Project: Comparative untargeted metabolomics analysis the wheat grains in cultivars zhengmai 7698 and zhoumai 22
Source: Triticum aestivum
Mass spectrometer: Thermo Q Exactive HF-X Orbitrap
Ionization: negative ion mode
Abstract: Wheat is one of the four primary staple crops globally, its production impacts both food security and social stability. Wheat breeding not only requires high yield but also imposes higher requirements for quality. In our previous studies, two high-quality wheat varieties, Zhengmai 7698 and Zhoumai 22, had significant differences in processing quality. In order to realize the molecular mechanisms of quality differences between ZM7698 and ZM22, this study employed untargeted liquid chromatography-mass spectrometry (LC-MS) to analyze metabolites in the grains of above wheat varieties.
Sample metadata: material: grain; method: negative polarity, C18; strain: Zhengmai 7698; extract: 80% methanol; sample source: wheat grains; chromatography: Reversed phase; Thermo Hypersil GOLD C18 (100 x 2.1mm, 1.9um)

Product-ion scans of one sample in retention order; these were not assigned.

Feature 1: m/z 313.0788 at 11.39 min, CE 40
74.9896 (27), 91.0209 (100), 93.0010 (10), 115.9205 (4), 146.9612 (5), 174.9576 (7), 176.9611 (9), 252.9915 (4), 300.9954 (22)

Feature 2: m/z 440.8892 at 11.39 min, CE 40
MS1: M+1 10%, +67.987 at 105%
82.1154 (6), 105.9829 (6), 118.9659 (9), 146.9603 (56), 174.9552 (100), 182.8061 (6), 300.9967 (36), 304.9137 (89)

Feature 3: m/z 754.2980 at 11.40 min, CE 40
73.0797 (43), 130.0764 (41), 152.9962 (62), 279.2358 (53), 295.2331 (84), 300.9716 (100), 301.0270 (56), 709.8466 (53)

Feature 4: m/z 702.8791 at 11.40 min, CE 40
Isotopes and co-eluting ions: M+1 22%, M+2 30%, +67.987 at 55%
93.1276 (22), 220.8927 (23), 255.2360 (24), 274.7161 (22), 278.0611 (26), 300.9677 (73), 301.0105 (100), 392.0760 (22)

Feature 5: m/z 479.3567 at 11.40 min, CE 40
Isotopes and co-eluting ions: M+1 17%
206.8987 (11), 274.9573 (6), 300.9984 (29), 309.3403 (6), 337.1895 (10), 455.0072 (6), 479.3579 (100)

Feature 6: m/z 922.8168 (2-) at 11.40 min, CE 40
165.0186 (8), 174.9569 (10), 214.6633 (100), 214.6883 (16), 245.0852 (10), 250.1958 (8), 300.9827 (28), 301.7798 (11)

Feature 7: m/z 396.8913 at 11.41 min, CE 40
57.0042 (13), 90.9322 (85), 102.9327 (17), 115.9204 (25), 146.9241 (46), 187.1150 (14), 192.9287 (71), 260.9156 (16), 270.8063 (13), 300.9951 (100), 326.0262 (15)

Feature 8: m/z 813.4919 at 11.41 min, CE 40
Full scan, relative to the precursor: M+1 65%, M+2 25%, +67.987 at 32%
62.4147 (18), 64.7822 (8), 79.1157 (8), 98.4782 (9), 214.6737 (24), 214.6994 (100), 255.2352 (9), 300.9759 (26)

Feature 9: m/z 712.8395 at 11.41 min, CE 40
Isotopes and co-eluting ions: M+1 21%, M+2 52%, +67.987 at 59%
59.0131 (23), 72.0091 (25), 284.0871 (24), 301.0041 (100)

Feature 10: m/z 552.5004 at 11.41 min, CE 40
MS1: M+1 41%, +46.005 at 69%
63.9581 (7), 254.2522 (10), 255.2364 (9), 265.2196 (11), 296.2632 (14), 298.2797 (22), 300.9643 (18), 301.0072 (41), 310.2798 (9), 552.5001 (100)

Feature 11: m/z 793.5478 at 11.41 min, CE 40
66.0843 (31), 279.2378 (41), 295.2286 (31), 300.9677 (76), 301.0107 (100), 432.7463 (34), 711.7684 (56)

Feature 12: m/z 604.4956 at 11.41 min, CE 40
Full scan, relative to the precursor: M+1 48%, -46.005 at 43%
53.7391 (16), 61.3908 (18), 62.5536 (34), 79.2661 (16), 90.3655 (17), 126.0289 (16), 300.9673 (55), 301.0093 (100), 348.4854 (23)

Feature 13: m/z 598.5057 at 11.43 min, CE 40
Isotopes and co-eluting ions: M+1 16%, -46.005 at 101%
55.0552 (16), 114.1296 (16), 174.9571 (32), 301.0041 (100), 420.1986 (20), 552.5095 (76)

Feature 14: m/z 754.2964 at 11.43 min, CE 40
97.9691 (18), 137.9196 (16), 158.9112 (19), 162.8302 (17), 174.1124 (17), 190.1478 (16), 295.2312 (31), 300.9753 (100), 301.0168 (36), 710.8370 (41)

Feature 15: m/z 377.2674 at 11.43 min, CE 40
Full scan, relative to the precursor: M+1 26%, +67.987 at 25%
104.9526 (18), 110.9746 (17), 112.9854 (4), 146.9613 (6), 213.8198 (36), 213.8455 (11), 240.9323 (17), 300.9720 (6), 301.0115 (6), 308.9106 (5), 309.2801 (100), 377.2674 (70)

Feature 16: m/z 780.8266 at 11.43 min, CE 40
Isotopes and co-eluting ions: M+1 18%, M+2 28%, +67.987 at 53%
79.0613 (9), 215.1658 (100), 237.8788 (9), 300.9736 (20)

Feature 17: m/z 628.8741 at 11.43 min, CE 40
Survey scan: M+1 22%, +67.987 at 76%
53.0576 (23), 59.0234 (25), 238.1185 (27), 298.7044 (30), 300.9881 (100), 333.0795 (24)

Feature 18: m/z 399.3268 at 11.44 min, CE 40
83.0135 (4), 92.9284 (7), 102.0851 (3), 132.9796 (7), 148.9192 (6), 194.9260 (5), 229.8568 (4), 262.9402 (11), 300.9656 (10), 301.0092 (16), 382.9183 (4), 399.3263 (100)

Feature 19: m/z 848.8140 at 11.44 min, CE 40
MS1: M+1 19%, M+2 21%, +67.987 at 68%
90.9625 (46), 98.8726 (58), 300.9708 (100), 301.0193 (91), 302.0841 (58), 526.5344 (60)

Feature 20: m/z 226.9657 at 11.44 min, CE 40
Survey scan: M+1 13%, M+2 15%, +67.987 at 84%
70.9977 (4), 86.9926 (8), 102.9876 (11), 114.9876 (18), 130.9826 (80), 158.9777 (100)

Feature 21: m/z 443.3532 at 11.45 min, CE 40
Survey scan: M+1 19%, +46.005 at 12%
81.0334 (20), 102.9557 (31), 112.9844 (6), 123.0441 (71), 146.9604 (6), 170.9436 (4), 174.9556 (6), 176.9598 (3), 238.9321 (14), 300.9676 (5), 301.0096 (9), 306.9188 (10), 443.3537 (100)

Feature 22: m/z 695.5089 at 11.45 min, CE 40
78.9578 (48), 96.9693 (9), 152.9953 (52), 210.0063 (6), 279.2326 (100), 300.9315 (8), 300.9886 (19), 307.8092 (6), 334.6979 (5), 415.2240 (40), 433.2405 (16), 587.2175 (9)

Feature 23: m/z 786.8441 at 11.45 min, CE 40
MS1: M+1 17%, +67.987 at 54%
147.1103 (12), 159.0599 (11), 174.9550 (9), 242.1625 (12), 281.7065 (9), 300.9867 (100), 704.3029 (12), 710.9227 (19)

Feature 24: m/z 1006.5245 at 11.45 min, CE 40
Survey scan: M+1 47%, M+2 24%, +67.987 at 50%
112.9858 (12), 197.9251 (8), 214.9489 (100), 249.9129 (10), 262.8736 (9), 274.0466 (8), 300.9714 (15), 301.0104 (20), 311.9778 (10), 636.6254 (9), 686.4493 (9)

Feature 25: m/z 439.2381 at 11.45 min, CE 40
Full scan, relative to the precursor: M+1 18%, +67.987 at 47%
110.9753 (5), 118.9663 (6), 138.9289 (4), 146.9616 (12), 158.9869 (4), 160.9774 (7), 166.9240 (20), 174.9577 (14), 234.9130 (5), 300.9875 (12), 308.9099 (5), 309.2819 (5), 409.2338 (12), 439.2373 (100)

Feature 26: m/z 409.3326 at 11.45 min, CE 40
64.0668 (6), 130.9830 (13), 152.9952 (9), 158.9783 (21), 176.1391 (5), 272.9601 (16), 278.9149 (9), 301.0048 (31), 331.0437 (6), 363.3630 (100), 363.4073 (7), 365.3412 (58)

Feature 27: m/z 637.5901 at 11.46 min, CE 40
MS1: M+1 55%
122.9883 (10), 158.9228 (10), 215.2165 (100), 300.9855 (29)

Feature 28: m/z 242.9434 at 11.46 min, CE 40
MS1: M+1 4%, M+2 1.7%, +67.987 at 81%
118.9652 (13), 146.9603 (68), 174.9555 (100)

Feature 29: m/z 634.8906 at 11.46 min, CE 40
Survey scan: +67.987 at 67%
193.9911 (20), 270.8398 (19), 301.0021 (100), 318.7723 (20), 338.9525 (18), 552.8679 (19)

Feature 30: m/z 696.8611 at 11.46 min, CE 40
75.9961 (13), 78.9584 (52), 152.9947 (63), 269.2531 (13), 279.2368 (55), 280.2399 (39), 300.9859 (100), 382.4733 (15)

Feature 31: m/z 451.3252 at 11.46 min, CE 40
110.9747 (19), 150.9547 (11), 178.9501 (22), 178.9650 (5), 195.1117 (4), 213.8455 (40), 213.8716 (19), 246.9385 (9), 300.9664 (8), 301.0076 (12), 323.1738 (10), 332.3435 (4), 337.1888 (8), 451.3253 (100)

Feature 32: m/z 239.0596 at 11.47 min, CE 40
74.9896 (5), 91.0209 (7), 102.9556 (10), 223.0047 (5), 223.0279 (100)

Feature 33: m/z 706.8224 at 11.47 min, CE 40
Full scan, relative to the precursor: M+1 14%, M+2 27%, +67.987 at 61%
121.8600 (8), 174.9562 (16), 213.7538 (100), 213.7803 (45), 289.0954 (8), 300.9727 (21), 301.0126 (15), 524.2738 (8), 650.3727 (9)

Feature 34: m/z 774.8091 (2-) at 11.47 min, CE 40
107.1208 (19), 113.4674 (15), 174.9548 (24), 217.5207 (37), 217.5469 (100), 297.3200 (18), 301.0035 (29), 646.9650 (18), 941.1422 (20), 1429.0865 (19)

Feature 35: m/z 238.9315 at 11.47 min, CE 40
74.9896 (6), 91.0209 (8), 102.9557 (10), 215.9222 (5), 223.0046 (4), 223.0280 (100)

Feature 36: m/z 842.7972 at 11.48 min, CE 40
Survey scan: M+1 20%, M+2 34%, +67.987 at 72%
126.1647 (14), 158.8762 (15), 300.9876 (100), 376.7801 (15), 419.1769 (18), 444.5012 (18), 662.0970 (18), 710.6389 (25)

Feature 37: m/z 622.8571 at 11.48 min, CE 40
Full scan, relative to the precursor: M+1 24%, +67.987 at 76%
51.0320 (31), 91.0644 (30), 146.9611 (38), 185.0031 (28), 216.0703 (30), 275.2162 (32), 301.0042 (100)

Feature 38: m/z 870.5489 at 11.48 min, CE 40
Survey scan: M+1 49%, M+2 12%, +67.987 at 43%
112.9855 (48), 300.9986 (100), 590.9259 (14), 710.0283 (20)

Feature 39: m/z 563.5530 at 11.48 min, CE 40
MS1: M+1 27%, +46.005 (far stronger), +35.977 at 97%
146.9616 (14), 158.9791 (6), 160.9765 (8), 174.9553 (31), 276.9235 (8), 290.9395 (21), 297.2920 (32), 300.9732 (7), 301.0049 (16), 325.3235 (34), 563.5524 (100)

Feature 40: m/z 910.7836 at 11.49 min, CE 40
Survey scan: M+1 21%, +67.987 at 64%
142.8744 (6), 213.9618 (100), 301.0050 (18), 609.5426 (6), 632.7323 (7)

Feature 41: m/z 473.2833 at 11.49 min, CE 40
123.0449 (8), 172.8873 (5), 200.8812 (5), 205.1618 (13), 213.9046 (6), 213.9426 (24), 213.9820 (17), 214.0217 (5), 300.9843 (8), 308.7299 (5), 371.2268 (4), 457.2562 (8), 473.2829 (100)

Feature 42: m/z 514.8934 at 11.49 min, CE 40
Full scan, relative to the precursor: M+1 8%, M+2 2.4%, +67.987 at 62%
146.9603 (45), 174.9554 (100), 242.9434 (47), 300.9809 (5), 310.9315 (17)

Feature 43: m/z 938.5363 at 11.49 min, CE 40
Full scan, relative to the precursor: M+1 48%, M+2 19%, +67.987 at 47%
107.0821 (18), 242.0896 (19), 263.8804 (25), 300.9810 (100), 367.2046 (19), 542.0434 (22), 588.9918 (24), 936.6946 (21)

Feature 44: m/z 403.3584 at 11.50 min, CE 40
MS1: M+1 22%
115.9210 (9), 130.9449 (11), 146.9612 (7), 174.9572 (8), 271.0594 (4), 288.9407 (9), 300.9811 (7), 361.3516 (4), 403.3583 (100)

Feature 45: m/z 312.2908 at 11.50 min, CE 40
118.9667 (9), 146.9603 (61), 147.9637 (31), 174.9556 (70), 175.9588 (95), 176.9619 (6), 243.9474 (13), 300.9757 (13), 301.0163 (7), 312.2915 (100)

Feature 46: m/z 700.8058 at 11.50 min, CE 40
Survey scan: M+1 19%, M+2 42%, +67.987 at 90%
219.7945 (19), 301.0065 (100), 364.4382 (21), 420.5130 (24), 515.7056 (19), 611.0827 (22)

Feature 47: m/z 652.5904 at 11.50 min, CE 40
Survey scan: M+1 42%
123.1371 (13), 300.9905 (100), 309.3201 (17), 338.8192 (15), 652.5885 (75)

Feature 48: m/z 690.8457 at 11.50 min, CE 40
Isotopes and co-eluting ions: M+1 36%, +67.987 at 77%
103.1387 (16), 115.8656 (21), 191.1151 (18), 284.2223 (19), 300.9947 (100), 316.1223 (20), 374.9249 (18), 429.3528 (19), 491.3961 (18)

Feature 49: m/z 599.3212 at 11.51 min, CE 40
66.0859 (18), 102.0320 (20), 152.9969 (58), 283.2690 (54), 300.9922 (63), 599.3196 (100)

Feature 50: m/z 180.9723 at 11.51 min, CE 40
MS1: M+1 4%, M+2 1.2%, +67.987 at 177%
112.9846 (100), 149.0087 (14)

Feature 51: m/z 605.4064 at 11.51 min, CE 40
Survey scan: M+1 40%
50.2776 (12), 62.5202 (25), 62.5238 (23), 76.9644 (11), 79.8078 (11), 91.2367 (13), 238.7198 (14), 239.9919 (13), 300.9983 (100)

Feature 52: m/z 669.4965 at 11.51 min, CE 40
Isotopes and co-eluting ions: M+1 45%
93.1169 (17), 113.8546 (17), 153.1458 (16), 201.7847 (16), 300.9841 (100)

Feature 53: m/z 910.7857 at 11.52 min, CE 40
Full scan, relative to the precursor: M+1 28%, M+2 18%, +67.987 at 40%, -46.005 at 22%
153.0734 (24), 159.0713 (26), 300.9682 (86), 301.0116 (100), 428.8585 (25), 467.8534 (26), 525.5144 (26), 583.1384 (29), 710.1047 (52), 710.2365 (44), 731.4022 (30)

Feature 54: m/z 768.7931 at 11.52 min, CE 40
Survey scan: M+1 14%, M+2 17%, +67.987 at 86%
71.9748 (26), 130.9059 (26), 268.0759 (30), 279.2372 (63), 300.9750 (100), 301.0168 (59), 592.0251 (32)

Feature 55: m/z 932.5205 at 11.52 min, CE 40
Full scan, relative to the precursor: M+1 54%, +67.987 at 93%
119.8394 (30), 145.9712 (31), 269.2783 (31), 301.0077 (100)

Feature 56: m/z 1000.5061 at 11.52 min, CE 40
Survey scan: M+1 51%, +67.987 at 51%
301.0004 (100), 438.8819 (25), 493.4721 (30), 828.2679 (30)

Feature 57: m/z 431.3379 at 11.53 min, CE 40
77.9110 (5), 114.9885 (12), 130.9840 (23), 136.9312 (39), 146.9603 (39), 158.9774 (76), 164.9263 (100), 174.9552 (43), 214.2630 (6), 226.9655 (42), 282.9986 (7), 294.8848 (79), 294.9555 (6), 304.9131 (35)

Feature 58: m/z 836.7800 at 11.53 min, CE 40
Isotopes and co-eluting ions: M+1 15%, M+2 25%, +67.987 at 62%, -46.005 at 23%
62.5124 (24), 300.9861 (100), 710.0877 (28)

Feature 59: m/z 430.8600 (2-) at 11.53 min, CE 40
62.5448 (10), 114.9888 (8), 130.9838 (13), 136.9313 (30), 146.9603 (28), 158.9778 (64), 164.9265 (100), 174.9555 (42), 226.9658 (32), 294.8852 (92), 294.9576 (8), 300.9813 (45), 304.9136 (35), 710.2516 (11)

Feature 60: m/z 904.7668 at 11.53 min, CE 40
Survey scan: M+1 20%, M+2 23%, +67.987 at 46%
89.0081 (17), 216.1307 (90), 216.1575 (100), 268.7135 (18), 300.9793 (49), 339.2677 (19)

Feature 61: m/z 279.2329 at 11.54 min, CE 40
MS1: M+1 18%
92.9665 (3), 104.9595 (2), 118.9661 (3), 120.9611 (41), 136.9311 (6), 146.9602 (18), 148.9565 (54), 164.9268 (14), 174.9554 (17), 194.9295 (5), 222.9251 (10), 238.9958 (3), 250.9194 (18), 279.2328 (100)

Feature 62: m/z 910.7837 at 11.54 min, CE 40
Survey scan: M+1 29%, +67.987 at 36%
157.8541 (17), 300.9916 (100), 375.6613 (15), 710.6318 (29), 710.7662 (22), 812.8991 (15), 880.2589 (15)

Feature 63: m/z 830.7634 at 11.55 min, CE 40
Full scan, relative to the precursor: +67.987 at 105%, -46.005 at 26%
62.4675 (32), 95.7691 (16), 136.5059 (16), 143.7686 (17), 292.4333 (17), 300.9842 (100), 617.0952 (20), 711.3828 (28)

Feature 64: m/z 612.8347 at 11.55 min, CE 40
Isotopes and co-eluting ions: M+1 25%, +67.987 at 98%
201.1564 (28), 240.7237 (25), 300.9674 (64), 301.0098 (100)

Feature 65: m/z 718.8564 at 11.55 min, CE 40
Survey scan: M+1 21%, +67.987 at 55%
95.9184 (26), 182.0240 (28), 255.2373 (33), 297.0244 (25), 300.9724 (100), 301.0133 (48), 386.7904 (33), 576.0782 (26), 710.5814 (41), 710.7050 (51)

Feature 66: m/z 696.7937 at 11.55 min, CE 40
78.9585 (65), 152.9969 (64), 279.2368 (72), 280.2397 (66), 300.9738 (100), 301.0160 (46), 374.2963 (19), 415.2305 (31)

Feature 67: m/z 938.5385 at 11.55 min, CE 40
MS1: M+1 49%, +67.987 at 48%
164.1528 (30), 206.8077 (22), 300.9809 (100), 301.0350 (32), 710.8481 (26)

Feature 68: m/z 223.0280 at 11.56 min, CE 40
74.9896 (8), 93.0002 (3), 149.0087 (8), 194.9064 (1), 202.9951 (1), 206.9970 (4), 223.0281 (100)

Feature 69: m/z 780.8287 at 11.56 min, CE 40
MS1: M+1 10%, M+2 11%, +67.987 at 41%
85.0788 (16), 300.9995 (100), 322.9834 (22), 573.9191 (18)

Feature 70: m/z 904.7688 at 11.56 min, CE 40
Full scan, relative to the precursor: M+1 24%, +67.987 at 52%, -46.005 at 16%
64.9996 (30), 66.9966 (21), 158.9010 (41), 172.8004 (28), 300.9780 (100), 413.6612 (24), 693.5371 (26), 731.5920 (27)

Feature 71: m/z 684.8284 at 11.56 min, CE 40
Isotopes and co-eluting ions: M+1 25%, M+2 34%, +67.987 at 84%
167.8597 (30), 300.9968 (100), 309.0819 (34), 352.2154 (34)

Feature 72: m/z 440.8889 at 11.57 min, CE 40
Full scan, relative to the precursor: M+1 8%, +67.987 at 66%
118.9652 (6), 146.9603 (62), 174.9554 (100), 214.1698 (10), 304.9142 (90)

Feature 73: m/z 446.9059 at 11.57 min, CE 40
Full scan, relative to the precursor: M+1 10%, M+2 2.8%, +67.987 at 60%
118.9651 (4), 146.9603 (46), 174.9554 (100), 242.9435 (44), 310.9314 (7)

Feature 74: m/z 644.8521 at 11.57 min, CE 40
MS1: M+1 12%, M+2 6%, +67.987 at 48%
75.9360 (19), 146.9619 (46), 174.9576 (74), 301.0040 (100), 304.9193 (64), 372.9070 (28), 565.8331 (21)

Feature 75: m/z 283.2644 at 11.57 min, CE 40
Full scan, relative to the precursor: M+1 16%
58.0594 (1), 121.8921 (2), 146.9615 (2), 152.9502 (2), 156.9922 (2), 196.8083 (1), 233.0120 (2), 254.9178 (2), 262.9951 (3), 283.2643 (100)

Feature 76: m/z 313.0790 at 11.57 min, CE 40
74.9895 (24), 91.0209 (100), 93.0007 (9), 118.9667 (16), 146.9604 (60), 148.9663 (17), 150.9546 (8), 154.9504 (29), 174.9557 (75), 176.9624 (46), 178.9492 (9), 182.9455 (41), 252.9915 (9), 300.9849 (24)

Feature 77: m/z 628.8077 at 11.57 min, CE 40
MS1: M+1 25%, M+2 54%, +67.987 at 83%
54.0743 (13), 55.0189 (17), 60.8973 (16), 158.9443 (17), 200.9108 (15), 300.9757 (100), 301.0173 (34), 320.1202 (15), 455.3471 (19), 530.9110 (15)

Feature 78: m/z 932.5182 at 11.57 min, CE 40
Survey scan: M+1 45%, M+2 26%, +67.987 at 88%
85.9262 (21), 174.9575 (31), 195.8298 (23), 211.9241 (22), 264.3174 (22), 300.9373 (35), 300.9969 (100), 392.1569 (25)

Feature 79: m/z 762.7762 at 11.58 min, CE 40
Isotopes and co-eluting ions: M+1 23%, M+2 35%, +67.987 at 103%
56.9962 (6), 84.9433 (7), 174.9568 (10), 175.7879 (6), 214.1849 (100), 214.2095 (11), 221.7471 (7), 300.9948 (28), 342.7851 (6), 621.6143 (7)

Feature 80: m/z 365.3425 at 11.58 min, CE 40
116.9858 (2), 132.9817 (7), 138.9296 (9), 146.9601 (2), 160.9750 (11), 166.9235 (20), 214.9509 (3), 228.9666 (6), 239.8150 (2), 277.3415 (2), 296.8825 (11), 300.9666 (4), 301.0078 (8), 365.3427 (100)

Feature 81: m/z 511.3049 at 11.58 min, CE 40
78.9585 (15), 146.9603 (56), 148.9668 (14), 152.9949 (29), 174.9555 (90), 176.9617 (16), 182.9470 (7), 283.2647 (85), 300.9674 (16), 301.0094 (31), 304.9137 (39), 306.9161 (63), 312.9068 (8), 511.3043 (100)

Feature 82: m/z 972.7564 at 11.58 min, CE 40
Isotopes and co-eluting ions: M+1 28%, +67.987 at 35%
93.9622 (20), 240.8411 (22), 240.8687 (23), 267.8587 (23), 300.7238 (22), 300.9586 (39), 301.0072 (100), 308.6815 (23), 391.4333 (22), 467.2332 (22)

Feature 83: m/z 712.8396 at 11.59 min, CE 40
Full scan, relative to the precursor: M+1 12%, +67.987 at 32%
54.0165 (11), 55.0428 (11), 112.1487 (12), 174.9566 (23), 191.9427 (11), 216.8371 (100), 300.9948 (26)

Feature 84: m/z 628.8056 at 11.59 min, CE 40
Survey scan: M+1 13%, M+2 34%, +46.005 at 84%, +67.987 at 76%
66.9471 (33), 130.1216 (28), 137.0041 (28), 150.0720 (25), 300.9710 (100), 301.0144 (79)

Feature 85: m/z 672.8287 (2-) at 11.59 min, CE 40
103.3465 (7), 128.4586 (6), 163.7895 (7), 174.9553 (7), 213.9139 (100), 300.9715 (14), 301.0110 (16), 315.6386 (7), 370.4294 (7), 396.5370 (7), 404.7049 (8), 479.9305 (7), 552.3232 (7), 1129.9263 (7)

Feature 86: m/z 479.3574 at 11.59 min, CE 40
73.0906 (5), 213.8447 (5), 213.8745 (9), 213.9057 (46), 213.9399 (13), 220.0511 (12), 220.0727 (9), 234.8802 (5), 300.9966 (18), 479.3586 (100)

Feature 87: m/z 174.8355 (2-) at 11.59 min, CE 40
118.9652 (22), 146.9603 (100)

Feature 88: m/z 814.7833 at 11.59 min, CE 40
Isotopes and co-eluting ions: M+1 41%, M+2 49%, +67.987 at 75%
98.1131 (23), 104.9248 (31), 221.8453 (29), 300.9810 (100), 301.0366 (25), 409.7180 (26)

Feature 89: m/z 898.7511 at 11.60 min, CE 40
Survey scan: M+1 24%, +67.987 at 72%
79.9443 (15), 96.8615 (16), 151.8930 (14), 301.0005 (100), 710.4242 (44), 757.1926 (19)

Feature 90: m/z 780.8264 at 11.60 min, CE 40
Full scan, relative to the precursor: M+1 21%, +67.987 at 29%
59.9647 (11), 220.1906 (15), 300.9969 (100), 485.5876 (15), 710.3170 (15), 710.4421 (30), 778.3936 (15)

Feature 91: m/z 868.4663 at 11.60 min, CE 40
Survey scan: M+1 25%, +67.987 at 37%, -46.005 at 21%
174.0613 (29), 300.9807 (100), 339.9182 (30), 593.3419 (33), 821.1578 (34)
